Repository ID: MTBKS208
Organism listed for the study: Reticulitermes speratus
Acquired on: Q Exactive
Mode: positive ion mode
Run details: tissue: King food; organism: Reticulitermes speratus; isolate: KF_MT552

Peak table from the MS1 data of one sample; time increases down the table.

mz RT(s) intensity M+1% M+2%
287.2379 2079 8.5e4 - -
880.5364 2079 7.6e4 - -
760.3500 2079 6.6e4 - -
255.2316 2079 5.7e4 - -
783.0697 2081 1.7e5 - -
399.7697 2081 1.6e5 82 -
511.3281 2081 1.6e5 - -
844.5363 2081 1.4e5 29 -
760.8020 2081 1.2e5 - -
828.5608 2081 1.1e5 - -
304.1982 2081 1.1e5 - -
862.5101 2081 9.5e4 - -
788.5453 2081 8.7e4 105 -
810.5446 2081 8.5e4 - -
814.0543 2081 7.1e4 - -
867.5425 2081 6.1e4 - -
432.2809 2081 5.1e4 - -
454.2649 2081 4.9e4 - -
482.2596 2081 4.3e4 - -
909.5308 2083 8.6e4 - -
864.5109 2083 5.7e4 - -
888.6168 2083 5.7e4 - -
905.5068 2083 5.4e4 - -
484.2751 2083 4.1e4 - -
336.2380 2083 3.9e4 - -
516.4419 2084 1.1e5 - -
632.5472 2086 1.1e5 - -
728.6046 2086 1.0e5 - -
774.5646 2086 4.8e4 - -
696.4759 2088 1.1e5 - -
304.2923 2088 5.8e4 - -
369.3514 2090 6.4e4 - -
348.1657 2090 5.7e4 - -
700.5282 2090 5.3e4 - -
517.4453 2090 4.3e4 - -
304.1936 2092 1.3e5 - -
750.5435 2092 1.1e5 - -
550.2178 2092 9.8e4 58 -
561.4489 2094 1.3e5 37 -
287.2369 2096 7.8e4 - -
458.1619 2096 6.5e4 - -
886.5324 2096 5.5e4 - -
388.2328 2096 4.5e4 - -
816.5713 2098 1.8e5 61 -
692.5237 2098 1.7e5 - -
836.0571 2098 1.6e5 96 -
814.5618 2098 1.5e5 58 -
790.5598 2098 1.4e5 45 -
870.5549 2098 1.4e5 - -
520.5088 2098 1.4e5 44 -
906.5509 2098 1.2e5 - -
577.4230 2098 1.2e5 - -
854.5757 2098 1.2e5 - -
935.5471 2098 1.2e5 - -
521.4563 2098 1.1e5 - -
893.5600 2098 1.0e5 - -
846.5763 2098 8.4e4 - -
840.0713 2098 7.4e4 61 -
902.5695 2098 6.9e4 - -
659.2725 2098 6.4e4 - -
422.2386 2098 6.0e4 - -
301.2013 2098 5.8e4 - -
446.2917 2098 5.6e4 - -
814.6048 2098 5.4e4 - -
285.2427 2098 5.1e4 - -
364.2330 2098 5.0e4 - -
877.5791 2098 5.0e4 - -
544.4193 2098 4.9e4 - -
241.2037 2098 4.6e4 - -
264.1442 2098 4.5e4 - -
332.2793 2098 4.4e4 - -
785.5881 2098 4.3e4 - -
464.1274 2098 4.2e4 - -
420.3194 2098 4.1e4 - -
510.2909 2098 4.0e4 - -
447.3473 2098 3.9e4 - -
412.7772 2100 2.0e5 - -
871.5572 2100 1.4e5 - -
888.5263 2100 9.9e4 - -
494.2497 2100 8.6e4 - -
346.1858 2100 6.8e4 - -
937.5474 2100 6.2e4 - -
316.1753 2100 5.5e4 - -
304.2869 2100 5.2e4 - -
756.5542 2102 1.2e5 49 -
746.5687 2102 1.1e5 60 -
848.0617 2102 5.7e4 - -
283.2254 2102 5.5e4 - -
328.0112 2102 5.2e4 - -
356.2790 2102 4.3e4 - -
508.2754 2102 4.3e4 - -
304.3034 2104 2.1e5 - -
304.1891 2104 1.7e5 - -
786.8280 2104 9.1e4 - -
304.2768 2104 8.3e4 - -
490.2648 2106 4.2e4 - -
748.5846 2108 2.4e5 39 -
752.5593 2108 1.8e5 58 -
728.6039 2108 1.4e5 61 -
532.4730 2108 1.0e5 - -
